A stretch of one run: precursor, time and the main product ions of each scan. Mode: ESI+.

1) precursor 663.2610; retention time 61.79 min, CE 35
645.2946(24.0)|631.2274(100.0)|630.5987(15.0)|613.4152(8.1)
603.5762(3.8)|587.3731(12.1)|357.1571(20.3)|325.2542(6.7)
315.2726(4.7)|271.0879(3.3)

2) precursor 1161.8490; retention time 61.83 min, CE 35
973.6008(97.0)|972.9634(64.6)|937.5536(60.8)|936.8627(68.4)
916.8591(41.9)|913.7001(35.2)|887.0447(93.6)|878.4683(33.0)
837.1293(100.0)|780.2226(46.5)

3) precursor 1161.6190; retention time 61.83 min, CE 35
974.0525(25.3)|972.6635(100.0)|971.8298(45.8)|936.6752(65.0)
887.3324(25.0)|886.3015(32.3)|872.6564(29.9)|836.7458(30.6)
786.3816(26.3)|780.0706(47.8)

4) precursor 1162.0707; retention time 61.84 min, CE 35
973.2434(100.0)|937.6516(36.9)|936.9735(26.7)|887.6259(27.9)
886.9530(23.5)|879.7018(14.8)|837.5137(46.6)|830.6473(17.3)
829.7383(13.0)|780.4204(19.1)

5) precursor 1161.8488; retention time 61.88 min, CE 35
1150.4908(29.2)|973.3431(100.0)|972.6066(54.3)|937.2883(91.0)
936.4316(38.1)|887.4514(90.3)|886.4980(78.0)|878.5819(42.7)
836.8947(75.3)|828.1753(39.3)

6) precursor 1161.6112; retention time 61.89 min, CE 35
973.6714(39.2)|972.8320(78.0)|937.3953(41.0)|936.6311(100.0)
916.3597(26.1)|887.1743(92.0)|879.1318(21.9)|836.7236(84.3)
829.0663(25.7)|713.7641(22.8)

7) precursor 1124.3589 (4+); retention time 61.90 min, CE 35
1592.4060(22.7)|1535.6073(100.0)|1534.8138(98.2)|1426.8729(13.4)
1023.7844(51.5)|870.2483(16.7)|713.7628(52.0)|704.8528(13.7)
657.0008(15.0)|656.0647(16.7)

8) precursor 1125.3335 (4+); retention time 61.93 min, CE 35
1536.5125(21.1)|1535.6357(100.0)|1534.9579(45.8)|1427.8457(9.2)
1380.0369(15.1)|1378.8761(25.7)|1061.9916(16.6)|1024.4039(11.5)
1023.6694(13.6)|713.8657(20.4)

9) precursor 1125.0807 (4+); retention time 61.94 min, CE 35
1535.4894(100.0)|1534.6803(60.9)|1425.9720(14.8)|1379.4916(21.3)
1024.6141(13.6)|1023.8103(23.3)|999.9929(8.9)|714.6132(9.1)
713.8970(50.4)|656.8866(12.2)

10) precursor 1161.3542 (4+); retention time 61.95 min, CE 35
1542.2535(16.3)|1485.2194(20.1)|1434.9348(33.6)|1385.4685(59.4)
1349.8019(50.6)|1349.1182(100.0)|973.5492(13.9)|972.7759(32.5)
937.2087(23.0)|886.9619(35.8)

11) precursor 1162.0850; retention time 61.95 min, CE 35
973.8627(52.7)|972.8756(95.6)|937.3044(100.0)|916.7128(36.1)
887.5635(68.3)|886.9158(51.6)|837.2329(66.6)|830.3278(50.0)
780.5885(41.7)|694.7917(32.9)

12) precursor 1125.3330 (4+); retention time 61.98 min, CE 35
1536.6908(10.7)|1535.6625(100.0)|1534.7974(30.1)|1427.2675(5.6)
1062.1926(5.8)|1023.6731(5.6)|714.2093(16.6)|713.2725(10.2)
705.2151(6.7)|656.9349(8.6)

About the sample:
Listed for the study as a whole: Petroselinum crispum, blank sample
Mass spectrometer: LTQ-FT (Thermo Fisher Scientific)
Sample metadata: cultivar: Paramount; organism: Petroselinum crispum; tissue: shoot; treatment: cultivation shelf grown, 15N labeled
Title: LC-MS analysis of parsley
